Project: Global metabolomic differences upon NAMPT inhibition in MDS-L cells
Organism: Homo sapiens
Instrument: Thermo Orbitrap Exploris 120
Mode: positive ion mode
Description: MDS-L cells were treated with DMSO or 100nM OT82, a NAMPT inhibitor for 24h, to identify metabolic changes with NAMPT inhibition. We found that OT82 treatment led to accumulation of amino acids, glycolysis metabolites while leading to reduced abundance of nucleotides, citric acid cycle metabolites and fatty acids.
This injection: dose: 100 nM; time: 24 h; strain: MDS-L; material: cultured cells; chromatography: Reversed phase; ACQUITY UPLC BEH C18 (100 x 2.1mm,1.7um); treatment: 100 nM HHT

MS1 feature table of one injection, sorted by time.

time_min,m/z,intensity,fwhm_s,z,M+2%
1.79,779.611,4.8e5,1,-,-
1.79,714.644,4.6e5,1,-,-
1.79,779.702,4.3e5,1,-,-
1.79,857.471,4.0e5,1,-,-
1.79,714.727,3.9e5,1,-,-
1.79,714.810,3.7e5,1,-,-
1.79,779.429,3.6e5,1,-,-
1.79,714.559,3.5e5,2,3,-
1.79,779.793,3.4e5,1,-,-
1.79,393.210,2.9e5,1,-,-
1.79,857.371,2.9e5,1,-,-
1.79,779.337,2.8e5,1,-,-
1.79,857.270,2.5e5,1,2,-
1.79,952.411,2.4e5,1,-,-
1.79,932.944,2.3e5,1,-,-
1.79,371.228,1.9e5,1,-,-
1.79,857.572,1.9e5,2,-,-
1.79,952.633,1.8e5,1,-,-
1.79,857.172,1.8e5,1,2,-
1.79,952.522,1.6e5,1,3,-
1.79,225.110,1.4e5,2,-,-
1.79,739.574,1.4e5,1,-,-
1.79,109.023,1.3e5,6,-,-
1.79,115.076,1.0e5,5,-,-
1.79,183.099,9.1e4,1,-,-
1.79,660.057,8.7e4,1,-,-
1.79,138.055,7.2e4,2,-,-
1.79,437.236,2.7e5,1,-,-
1.79,659.826,2.7e5,1,-,-
1.79,779.885,2.5e5,1,-,-
1.79,357.214,2.4e5,1,-,-
1.79,659.671,2.2e5,1,-,-
1.79,659.980,2.1e5,1,-,-
1.79,119.049,1.4e5,2,-,-
1.80,564.359,2.6e5,1,-,-
1.81,546.270,4.2e5,1,-,-
1.81,967.898,2.1e5,1,-,-
1.82,841.280,2.0e5,3,-,-
1.82,893.678,1.9e5,2,-,-
1.82,340.761,4.2e5,1,-,-
